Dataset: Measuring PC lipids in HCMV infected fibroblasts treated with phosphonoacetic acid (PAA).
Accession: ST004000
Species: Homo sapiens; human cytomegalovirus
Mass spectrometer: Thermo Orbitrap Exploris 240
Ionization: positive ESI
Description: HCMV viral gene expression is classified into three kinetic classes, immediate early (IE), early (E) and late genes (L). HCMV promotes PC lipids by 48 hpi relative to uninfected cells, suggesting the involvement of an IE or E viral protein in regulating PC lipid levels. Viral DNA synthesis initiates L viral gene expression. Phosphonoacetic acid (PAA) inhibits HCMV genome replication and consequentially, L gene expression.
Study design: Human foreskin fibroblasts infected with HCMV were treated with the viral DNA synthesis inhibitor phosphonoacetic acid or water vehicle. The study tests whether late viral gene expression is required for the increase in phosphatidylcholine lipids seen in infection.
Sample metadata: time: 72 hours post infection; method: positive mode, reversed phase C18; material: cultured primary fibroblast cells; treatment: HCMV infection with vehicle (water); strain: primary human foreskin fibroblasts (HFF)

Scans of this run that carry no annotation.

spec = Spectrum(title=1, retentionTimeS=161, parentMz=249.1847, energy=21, peaks=[(65.8955, 6), (80.9479, 19), (124.1628, 6), (249.1837, 100)])

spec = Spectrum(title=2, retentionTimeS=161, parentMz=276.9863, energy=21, peaks=[(135.1693, 22), (183.1161, 24), (186.9596, 24), (189.0238, 25), (202.0898, 36), (221.1164, 30), (234.1852, 29), (235.1691, 56), (262.9709, 47), (276.9862, 100)])

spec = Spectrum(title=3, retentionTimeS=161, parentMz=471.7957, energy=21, peaks=[(58.0284, 63), (74.0584, 78), (170.9082, 78), (306.1728, 68), (323.9969, 82), (363.7906, 83), (402.1091, 85), (471.7935, 100)])

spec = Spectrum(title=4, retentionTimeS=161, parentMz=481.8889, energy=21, peaks=[(89.0596, 29), (100.8924, 32), (108.0470, 36), (257.1088, 32), (281.3204, 29), (294.6895, 30), (298.1340, 29), (363.7899, 100), (422.8406, 82), (481.8897, 53)])

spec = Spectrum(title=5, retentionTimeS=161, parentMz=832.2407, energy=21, peaks=[(149.0452, 5), (167.0558, 7), (221.0844, 12), (281.0509, 9), (299.0623, 12), (355.0698, 40), (359.0279, 5), (429.0885, 5), (518.0860, 4), (832.2401, 100)])

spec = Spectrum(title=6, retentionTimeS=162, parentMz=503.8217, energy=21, peaks=[(77.9893, 85), (254.1897, 100), (357.7194, 91), (433.8977, 86)])

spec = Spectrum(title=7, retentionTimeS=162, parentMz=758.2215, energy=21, peaks=[(149.0450, 6), (239.0951, 9), (281.0514, 10), (299.0620, 29), (355.0696, 9), (359.0289, 18), (415.0370, 18), (429.0894, 15), (503.1049, 13), (758.2215, 100)])

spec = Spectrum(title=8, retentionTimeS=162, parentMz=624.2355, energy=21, peaks=[(118.8504, 15), (203.0855, 100), (221.0856, 16), (239.0947, 21), (295.1040, 19), (369.1233, 20), (435.7998, 15), (437.9658, 15), (520.9930, 17), (624.2344, 31)])

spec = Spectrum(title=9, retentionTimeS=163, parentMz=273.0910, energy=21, peaks=[(203.0852, 2), (273.0908, 100)])

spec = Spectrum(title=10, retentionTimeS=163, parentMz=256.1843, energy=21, peaks=[(194.0095, 12), (256.1842, 100)])

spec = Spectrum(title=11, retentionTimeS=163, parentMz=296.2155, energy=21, peaks=[(59.9894, 7), (64.0902, 7), (125.1074, 24), (203.0858, 60), (207.1857, 43), (269.0946, 8), (296.2157, 100)])

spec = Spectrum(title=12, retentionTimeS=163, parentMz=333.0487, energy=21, peaks=[(189.2069, 10), (250.7196, 10), (265.1460, 11), (275.0053, 15), (276.9864, 21), (291.0010, 12), (333.0482, 100)])

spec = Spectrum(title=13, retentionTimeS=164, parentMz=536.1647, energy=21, peaks=[(72.0765, 14), (102.1281, 18), (203.0855, 100), (281.0513, 18), (291.1440, 16), (299.0622, 19), (347.2888, 13), (415.0365, 19), (536.1652, 49)])

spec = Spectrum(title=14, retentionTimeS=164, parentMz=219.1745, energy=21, peaks=[(48.9113, 4), (134.9650, 3), (149.0601, 5), (205.0009, 6), (219.1745, 100)])

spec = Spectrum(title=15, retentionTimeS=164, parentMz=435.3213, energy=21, peaks=[(66.0528, 86), (71.0122, 89), (152.0213, 81), (350.8445, 90), (385.6996, 100)])

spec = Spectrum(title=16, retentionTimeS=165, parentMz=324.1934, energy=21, peaks=[(55.9084, 92), (57.0440, 91), (57.9040, 88), (65.0153, 88), (82.0893, 81), (96.0449, 88), (221.1673, 92), (223.8187, 100)])

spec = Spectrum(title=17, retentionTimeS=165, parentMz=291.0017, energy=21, peaks=[(108.8697, 21), (119.9099, 20), (203.0851, 55), (221.1535, 37), (276.9863, 56), (291.0023, 100)])

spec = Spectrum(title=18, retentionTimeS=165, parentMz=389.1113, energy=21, peaks=[(91.9740, 10), (100.0079, 10), (129.1118, 10), (203.0854, 19), (262.9706, 18), (291.0019, 71), (304.2554, 10), (305.0174, 100), (368.2280, 13), (389.1120, 78)])

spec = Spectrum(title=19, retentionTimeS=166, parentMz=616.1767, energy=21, peaks=[(80.9479, 4), (108.8482, 4), (143.8550, 6), (151.9277, 4), (203.0853, 10), (274.3035, 4), (396.0650, 4), (417.6703, 4), (556.3286, 4), (616.1760, 100)])

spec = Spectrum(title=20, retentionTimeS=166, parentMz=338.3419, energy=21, peaks=[(55.0476, 9), (120.9709, 9), (154.1605, 10), (173.7900, 10), (256.2622, 11), (306.7650, 10), (338.3412, 100)])

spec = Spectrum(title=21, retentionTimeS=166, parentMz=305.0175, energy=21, peaks=[(105.9758, 22), (212.2368, 27), (233.9034, 21), (270.0449, 20), (291.0023, 65), (305.0177, 100)])

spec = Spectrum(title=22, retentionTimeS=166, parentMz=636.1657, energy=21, peaks=[(106.0336, 12), (128.0928, 17), (132.8568, 14), (201.9198, 14), (202.0776, 100), (203.0851, 26), (267.8160, 13), (298.9116, 13), (552.8495, 13), (600.4507, 14)])

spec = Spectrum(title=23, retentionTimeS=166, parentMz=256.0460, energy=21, peaks=[(57.0698, 14), (194.0093, 78), (202.0777, 73), (256.0457, 100)])

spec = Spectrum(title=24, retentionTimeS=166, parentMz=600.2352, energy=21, peaks=[(120.9390, 13), (197.0123, 12), (202.0776, 100), (203.0852, 19), (251.7262, 12), (253.7422, 12), (414.8835, 13), (485.3780, 12), (583.1490, 13), (600.2340, 17)])

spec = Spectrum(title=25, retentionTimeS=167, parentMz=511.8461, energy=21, peaks=[(55.4163, 95), (59.4182, 88), (60.4627, 96), (66.2114, 92), (86.4205, 90), (90.4491, 83), (162.9490, 97), (178.2124, 89), (214.3350, 79), (261.1389, 100)])

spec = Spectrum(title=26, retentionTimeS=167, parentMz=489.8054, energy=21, peaks=[(53.7801, 74), (62.6126, 87), (69.4196, 100), (75.7282, 78), (83.5821, 85), (88.2714, 80), (114.2793, 96), (232.3530, 83), (352.8604, 93), (362.8296, 85)])

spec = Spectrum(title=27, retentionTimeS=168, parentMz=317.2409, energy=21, peaks=[(62.9466, 10), (80.9479, 18), (102.1277, 23), (109.8949, 11), (148.9734, 10), (203.0852, 100), (252.8111, 11)])

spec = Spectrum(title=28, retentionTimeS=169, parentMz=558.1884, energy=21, peaks=[(121.0566, 98), (218.1188, 100), (275.7141, 98), (456.0166, 96)])

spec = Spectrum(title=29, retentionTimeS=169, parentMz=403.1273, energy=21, peaks=[(134.8437, 13), (203.0850, 100), (276.9861, 100), (390.0316, 15), (403.1271, 72)])

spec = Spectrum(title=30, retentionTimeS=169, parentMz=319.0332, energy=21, peaks=[(61.0347, 16), (178.1094, 15), (202.2282, 15), (275.0067, 37), (305.0166, 100), (319.0334, 86)])
